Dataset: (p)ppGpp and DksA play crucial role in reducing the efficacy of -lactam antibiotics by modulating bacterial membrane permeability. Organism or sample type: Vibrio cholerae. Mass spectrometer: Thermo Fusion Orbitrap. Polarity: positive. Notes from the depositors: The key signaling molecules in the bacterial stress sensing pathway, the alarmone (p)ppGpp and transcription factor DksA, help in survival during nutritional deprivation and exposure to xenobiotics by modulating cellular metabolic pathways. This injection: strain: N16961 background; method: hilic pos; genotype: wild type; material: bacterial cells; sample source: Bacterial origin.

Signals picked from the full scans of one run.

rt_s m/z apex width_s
132 796.7845 5.2e4 7
132 798.7817 4.9e4 7
132 817.7141 4.2e4 9
132 794.7874 4.2e4 9
132 672.4088 4.1e4 14
132 360.2017 3.4e4 14
132 840.6403 3.4e4 7
132 819.7108 3.2e4 9
132 800.7788 3.1e4 7
132 694.4221 3.0e4 16
132 167.0452 2.9e4 7
132 815.7170 2.8e4 7
132 821.7080 2.6e4 9
132 780.8106 2.3e4 7
132 792.7906 2.1e4 7
132 824.6662 1.9e4 7
132 820.6722 1.7e4 11
132 803.7370 1.7e4 7
132 522.5973 1.6e4 27
132 120.0557 1.5e4 9
132 215.1254 1.3e4 57
132 639.3491 1.2e4 11
132 594.8211 1.2e4 7
132 834.6484 1.2e4 9
132 297.2174 1.0e4 44
132 192.1747 7.6e3 30
132 306.2427 6.6e3 11
134 838.6432 3.1e4 7
134 836.6461 2.2e4 11
134 313.3214 2.1e4 9
134 822.6692 2.0e4 7
134 842.6378 2.0e4 7
134 801.7400 1.9e4 7
134 728.4629 1.8e4 39
134 859.5727 1.7e4 9
134 861.5700 1.7e4 12
134 857.5754 1.6e4 9
134 843.5984 1.6e4 14
134 866.5252 1.5e4 7
134 841.6014 1.5e4 11
134 845.5960 1.5e4 18
134 880.5019 1.5e4 9
134 863.5674 1.4e4 28
134 660.8603 1.4e4 7
134 847.5934 1.4e4 14
134 616.8338 1.3e4 11
134 81.0449 1.2e4 25
134 353.1906 1.2e4 18
134 882.4996 1.2e4 20
134 884.4965 1.1e4 7
134 885.4573 1.1e4 16
134 887.4543 9.8e3 16
134 402.2123 9.6e3 16
134 684.2030 9.5e3 51
134 219.2086 8.6e3 7
134 283.2244 6.9e3 9
134 247.2269 6.9e3 50
134 502.2437 6.5e3 12
134 664.4569 6.5e3 12
136 302.2075 5.2e4 12
136 186.8283 4.9e4 57
136 244.7869 4.1e4 55
136 322.7142 3.4e4 55
136 235.1190 2.6e4 16
136 130.0863 2.6e4 11
136 716.4350 2.4e4 16
136 423.4310 1.9e4 7
136 738.4482 1.8e4 18
136 864.5279 1.4e4 16
136 704.8866 1.4e4 12
136 266.7531 1.2e4 7
136 903.4288 1.2e4 11
136 158.0125 1.2e4 12
136 534.2912 1.1e4 46
136 340.1636 1.1e4 9
136 726.8996 1.0e4 9
136 862.5304 9.6e3 7
136 124.0870 9.0e3 60
136 220.9015 8.5e3 18
136 394.3469 8.4e3 14
136 413.2170 7.4e3 12
136 906.3865 7.3e3 11
137 380.3312 6.4e4 7
137 334.6936 6.3e4 53
137 338.6879 6.3e4 53
137 246.7841 4.7e4 55
137 178.9507 4.6e4 11
137 264.7555 4.4e4 55
137 244.2635 4.4e4 9
137 468.5818 3.9e4 18
137 392.6520 2.9e4 18
137 252.1091 2.7e4 16
137 544.5117 2.1e4 14
137 488.5504 2.1e4 14
137 125.0364 2.1e4 9
137 398.6442 1.9e4 16
137 558.4886 1.7e4 14
137 324.7116 1.3e4 11
137 526.5406 1.2e4 9
137 505.1835 1.2e4 11
137 271.8059 1.1e4 16
137 706.3860 1.0e4 11
137 449.3487 9.1e3 11
137 255.2432 7.9e3 16
137 129.1023 7.7e3 28
137 200.1838 6.3e3 12
139 320.7168 5.6e4 55
139 410.6232 5.3e4 16
139 394.6493 5.1e4 18
139 412.6206 4.1e4 18
139 396.6466 4.0e4 19
139 470.5791 3.4e4 51
139 484.5557 3.4e4 16
139 408.6259 3.0e4 18
139 363.7097 2.9e4 55
139 193.1084 2.8e4 16
139 414.6180 2.5e4 12
139 472.5765 2.4e4 50
139 560.4855 2.3e4 12
139 161.9952 2.2e4 7
139 437.6422 2.0e4 14
139 466.5847 1.8e4 16
139 452.6079 1.6e4 50
139 119.0605 1.6e4 11
139 542.5143 1.5e4 14
139 380.6724 1.5e4 18
139 562.4831 1.5e4 14
139 269.0995 1.2e4 14
139 618.4444 1.1e4 12
139 616.4469 1.1e4 11
139 430.2437 1.0e4 14
139 750.4120 9.3e3 11
139 439.6395 9.3e3 11
139 96.0445 9.0e3 12
139 818.3596 9.0e3 19
139 302.7455 8.8e3 9
139 84.0445 8.7e3 55
139 218.1540 5.8e3 12
141 188.9020 3.3e4 7
141 454.6052 2.0e4 11
141 216.1594 2.0e4 30
141 258.1700 1.5e4 35
141 760.4613 1.4e4 18
141 528.5377 1.1e4 16
141 187.1264 1.0e4 60
141 132.1020 9.9e3 32
143 188.8252 3.3e4 55
143 91.0544 2.7e4 9
143 340.6856 2.4e4 51
143 331.9599 2.1e4 7
143 546.5089 1.8e4 27
143 304.7427 1.6e4 51
143 610.1843 1.5e4 240
143 564.3380 1.5e4 18
143 464.1433 1.2e4 62
143 291.7747 1.1e4 11
143 124.9227 1.0e4 14
143 115.0503 9.8e3 60
143 134.0635 8.9e3 57
143 309.2464 8.8e3 21
144 240.2686 7.2e4 7
144 395.3998 6.2e4 11
144 94.0653 5.9e4 362
144 318.7196 5.0e4 51
144 331.9726 4.3e4 7
144 723.6759 4.1e4 7
144 285.2901 3.0e4 7
144 83.2076 2.6e4 7
144 332.7037 2.4e4 7
144 378.6752 2.2e4 14
144 75.0999 2.0e4 177
144 347.7360 2.0e4 16
144 214.2529 1.6e4 21
144 511.5748 1.5e4 16
144 495.6006 1.2e4 11
144 141.9129 1.2e4 11
144 490.5480 1.2e4 44
144 456.6026 1.1e4 14
146 83.0605 5.7e4 284
146 218.1751 5.4e4 20
146 365.7074 1.7e4 18
148 306.8690 6.3e4 9
148 308.8666 3.5e4 14
148 114.0664 2.9e4 14
148 382.7985 1.6e4 7
148 248.2221 1.2e4 9
148 141.1638 1.0e4 32
148 99.0806 8.4e3 64
150 115.0754 1.3e4 310
150 137.0588 1.3e4 14
151 170.0924 5.8e4 21
151 303.8908 4.5e4 7
151 296.9100 2.3e4 11
151 222.9770 2.1e4 9
151 505.3384 1.4e4 21
151 116.0707 1.4e4 48
151 324.7115 1.3e4 34
153 304.6115 8.1e4 9
153 91.0545 6.9e4 11
153 667.6137 6.8e4 7
153 303.9916 6.2e4 7
153 306.7260 4.5e4 7
153 272.1001 4.1e4 9
153 312.3629 3.6e4 11
153 261.0373 3.1e4 12
153 331.1246 3.0e4 12
153 76.1998 2.9e4 9
153 475.9541 2.7e4 21
153 304.6245 2.4e4 12
153 76.2005 2.0e4 9
153 303.9740 2.0e4 9
153 253.0949 1.8e4 9
153 282.2217 1.7e4 50
153 304.0790 1.6e4 7
153 134.0965 1.5e4 11
153 112.0758 1.3e4 113
153 199.0012 1.2e4 53
153 266.7531 1.1e4 34
155 212.9576 7.8e4 16
155 138.0429 6.9e4 16
155 215.1391 6.3e4 12
155 182.1037 5.5e4 16
155 311.0400 4.1e4 12
155 250.1048 2.8e4 14
155 304.3729 2.1e4 9
155 332.2176 1.9e4 25
155 422.0239 1.9e4 21
155 298.3464 1.6e4 9
155 168.9488 1.3e4 11
155 617.1966 1.0e4 18
155 119.0353 9.8e3 9
155 571.8867 8.3e3 16
157 273.0844 5.0e4 12
157 172.8514 1.0e4 51
157 497.5983 9.2e3 37
159 272.1858 4.7e4 7
159 175.9988 3.6e4 16
159 342.2640 3.4e4 48
159 348.0915 3.4e4 25
159 196.9836 2.0e4 16
159 474.5740 1.0e4 27
160 140.0020 5.5e4 59
160 242.2842 5.2e4 12
160 290.2844 4.9e4 9
160 244.2635 4.8e4 9
160 195.0989 4.4e4 16
160 404.1426 4.2e4 12
160 414.2154 3.3e4 16
160 165.0509 2.2e4 36
160 569.8897 6.9e3 9
162 181.0285 5.8e4 55
162 437.9981 4.5e4 21
162 217.1547 2.3e4 9
162 439.9954 2.0e4 21
162 184.0638 1.3e4 14
162 402.0217 1.2e4 14
162 312.3264 1.2e4 7
162 293.2434 1.0e4 7
162 228.8130 7.4e3 16
162 465.0172 7.1e3 7
162 661.7933 6.5e3 11
162 73.0762 6.4e3 28
162 381.2174 6.3e3 21
164 152.0567 6.7e4 25
164 348.3262 3.0e4 23
164 346.3105 2.1e4 9
164 454.6052 1.7e4 32
164 327.1067 1.6e4 23
164 542.5144 1.5e4 28
164 587.8606 1.4e4 20
164 251.2046 1.2e4 263
164 384.1627 8.7e3 7
164 325.1019 6.6e3 7
166 269.1014 3.6e4 18
166 291.0491 3.0e4 19
166 276.2681 3.0e4 7
166 288.1918 2.4e4 20
166 158.0125 1.4e4 34
166 560.4858 1.4e4 28
166 843.5987 9.6e3 25
166 284.8054 9.1e3 18
166 901.4317 8.4e3 25
166 803.7373 8.0e3 12
166 564.4803 6.7e3 14
166 178.1227 6.7e3 18
166 284.0990 6.3e3 7
166 409.2717 6.1e3 18
167 316.3092 6.4e4 11
167 434.3128 2.8e4 12
167 164.0567 1.8e4 18
167 482.5587 1.5e4 50
167 434.3968 1.5e4 7
167 377.2630 1.3e4 60
167 562.4831 1.3e4 27
167 631.6116 9.8e3 7
167 302.7456 8.8e3 23
167 620.4416 8.7e3 19
167 511.5749 8.7e3 21
167 602.4704 7.7e3 21
167 450.6107 7.1e3 21
167 416.6156 7.1e3 18
167 284.2948 7.0e3 19
167 306.7399 6.9e3 18
167 868.5225 6.9e3 21
167 200.1838 6.3e3 12
167 445.1203 6.1e3 11
167 515.5698 6.0e3 16
169 246.2064 7.7e4 11
169 286.3105 4.7e4 9
169 302.2842 3.0e4 11
169 266.0885 1.5e4 16
169 528.5379 1.1e4 25
169 456.6026 1.1e4 23
169 882.4993 8.9e3 27
169 616.4473 8.3e3 21
169 156.9840 8.1e3 19
169 634.4183 7.5e3 20
169 604.4681 6.9e3 14
169 910.3817 6.5e3 20
169 585.5076 6.4e3 14
169 632.4213 6.1e3 14
169 129.1023 5.7e3 21
171 189.0734 2.6e4 16
171 205.0473 2.6e4 16
171 137.1074 1.3e4 25
171 221.1384 7.3e3 18
171 268.8314 7.2e3 20
171 924.3580 7.0e3 12
171 75.0554 5.7e3 12
173 138.0550 6.7e4 9
173 336.0456 6.6e4 9
173 425.9522 6.5e4 11
173 409.9782 3.7e4 9
173 499.8847 3.3e4 9
173 501.8821 2.7e4 11
173 483.9108 2.3e4 11
173 485.9080 1.9e4 9
173 411.9756 1.7e4 7
173 144.0656 1.6e4 12
173 168.0655 1.6e4 7
173 573.8172 1.5e4 9
173 649.7471 1.4e4 7
173 452.9711 1.3e4 7
173 633.7732 1.1e4 7
173 577.8122 1.1e4 7
173 503.8796 9.7e3 7
173 794.7874 9.3e3 25
173 707.7058 9.0e3 7
173 202.0126 8.0e3 12
173 467.9369 6.1e3 7
175 270.3155 7.9e4 11
175 320.2948 4.9e4 11
175 427.9496 3.4e4 11
175 575.8145 2.1e4 11
175 385.3426 1.9e4 7
175 557.8433 1.4e4 7
175 561.8378 9.8e3 7
175 197.8733 9.2e3 23
175 315.2531 9.2e3 50
175 205.0859 7.3e3 11
175 286.8028 5.8e3 14
176 328.2231 2.6e4 18
176 162.0584 1.5e4 9
176 526.5405 8.7e3 23
176 571.5309 8.3e3 18
176 548.5066 6.5e3 21
176 334.3034 6.3e3 30
176 929.3136 6.1e3 19
178 318.2792 2.4e4 12
178 306.2559 2.0e4 7
178 318.1912 1.8e4 25
178 252.1887 1.7e4 337
178 397.1839 1.5e4 16
178 378.6753 1.3e4 25
178 880.5022 1.2e4 27
178 822.6694 1.1e4 28
178 845.5958 1.1e4 25
178 380.6725 1.0e4 27
178 887.4546 1.0e4 27
178 435.6452 9.8e3 32
178 866.5255 9.6e3 28
178 413.3375 8.9e3 16
178 423.6657 8.8e3 23
178 842.6377 8.6e3 25
178 821.7081 8.6e3 21
178 291.7748 8.5e3 25
178 392.2182 7.9e3 7
178 841.6012 7.1e3 21
178 820.6723 7.1e3 25
178 927.3168 6.4e3 16
178 922.3609 6.3e3 12
178 226.1802 6.0e3 23
178 115.0867 5.7e3 32
180 318.2025 1.6e4 25
180 864.5280 1.3e4 21
180 885.4576 8.9e3 27
180 349.7331 8.3e3 23
180 773.8578 8.1e3 16
180 847.5932 7.3e3 25
180 79.0292 6.5e3 43
